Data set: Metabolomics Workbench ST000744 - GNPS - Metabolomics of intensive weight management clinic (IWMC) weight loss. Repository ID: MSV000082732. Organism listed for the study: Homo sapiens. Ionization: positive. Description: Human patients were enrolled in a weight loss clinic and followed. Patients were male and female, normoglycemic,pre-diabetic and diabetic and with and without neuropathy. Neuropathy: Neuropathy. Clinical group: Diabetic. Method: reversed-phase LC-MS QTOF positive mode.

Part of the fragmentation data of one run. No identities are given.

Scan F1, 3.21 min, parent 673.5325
(329.243; 999)
(367.282; 193)
(389.263; 65)
(613.513; 77)
(673.533; 912)

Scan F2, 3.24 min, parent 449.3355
(59.062; 370)
(307.242; 29)
(315.221; 33)
(367.277; 162)
(389.256; 88)
(431.393; 28)
(432.348; 20)
(449.337; 999)

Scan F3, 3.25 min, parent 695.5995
(59.063; 131)
(350.303; 69)
(351.309; 789)
(355.215; 125)
(368.290; 41)
(580.538; 790)
(635.379; 55)
(635.455; 999)
(637.331; 79)
(637.358; 44)

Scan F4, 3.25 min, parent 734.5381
(184.071; 462)
(327.072; 140)
(367.264; 59)
(388.999; 61)
(389.969; 153)
(449.262; 164)
(449.284; 98)
(450.278; 230)
(614.491; 320)
(616.158; 359)
(616.177; 77)
(633.430; 78)
(636.477; 156)
(674.197; 134)
(674.390; 80)
(674.505; 168)
(674.537; 999)
(716.489; 166)
(717.428; 41)

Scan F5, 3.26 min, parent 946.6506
(367.280; 43)
(602.356; 999)
(946.658; 157)

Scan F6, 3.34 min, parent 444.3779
(59.063; 222)
(88.114; 15)
(95.089; 13)
(139.108; 18)
(165.093; 10)
(185.117; 34)
(279.232; 16)
(280.973; 11)
(283.222; 11)
(301.143; 21)
(310.209; 32)
(323.225; 30)
(324.226; 121)
(335.295; 12)
(340.009; 9)
(342.239; 11)
(353.305; 10)
(363.288; 18)
(363.362; 33)
(377.345; 16)
(381.374; 36)
(383.949; 10)
(384.255; 29)
(384.292; 17)
(391.364; 32)
(395.320; 39)
(395.359; 29)
(403.316; 10)
(409.252; 17)
(409.358; 67)
(409.383; 16)
(427.346; 39)
(427.372; 71)
(427.399; 20)
(444.379; 999)

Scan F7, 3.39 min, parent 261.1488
(59.061; 191)
(89.125; 101)
(98.975; 999)
(99.979; 68)
(139.999; 399)
(141.007; 232)
(158.997; 336)
(159.036; 307)
(160.002; 308)
(160.041; 135)
(160.073; 135)
(201.023; 201)
(201.067; 101)
(220.053; 158)

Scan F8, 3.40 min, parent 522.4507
(132.137; 202)
(184.071; 90)
(205.196; 51)
(223.161; 70)
(259.239; 51)
(293.248; 67)
(311.288; 42)
(393.296; 47)
(451.421; 67)
(459.431; 177)
(469.401; 527)
(487.412; 396)
(487.434; 119)
(505.305; 53)
(505.418; 999)
(505.439; 373)

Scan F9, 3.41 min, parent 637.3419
(59.063; 181)
(133.086; 119)
(165.031; 168)
(177.112; 111)
(297.124; 149)
(337.031; 93)
(341.333; 84)
(353.186; 455)
(393.088; 269)
(469.135; 82)
(494.315; 76)
(525.197; 110)
(525.219; 156)
(581.219; 116)
(581.267; 999)
(581.303; 173)
(601.418; 145)
(628.957; 427)

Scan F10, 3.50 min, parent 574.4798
(149.022; 240)
(205.086; 176)
(277.217; 169)
(279.160; 422)
(279.231; 143)
(473.363; 33)
(521.431; 42)
(539.448; 89)
(556.445; 26)
(557.456; 595)
(574.475; 999)

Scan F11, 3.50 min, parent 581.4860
(59.063; 60)
(97.100; 6)
(133.103; 6)
(263.237; 5)
(301.141; 51)
(302.144; 77)
(303.141; 26)
(303.156; 20)
(419.382; 6)
(421.378; 10)
(476.236; 11)
(527.483; 21)
(527.502; 19)
(528.466; 9)
(528.488; 10)
(528.499; 8)
(545.496; 118)
(546.441; 9)
(546.496; 64)
(563.426; 6)
(563.468; 13)
(563.509; 55)
(564.506; 10)
(564.528; 5)
(581.488; 999)

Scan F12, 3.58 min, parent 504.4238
(165.090; 49)
(391.286; 52)
(428.365; 999)
(446.375; 444)
(469.341; 44)
(469.361; 51)
(504.429; 529)
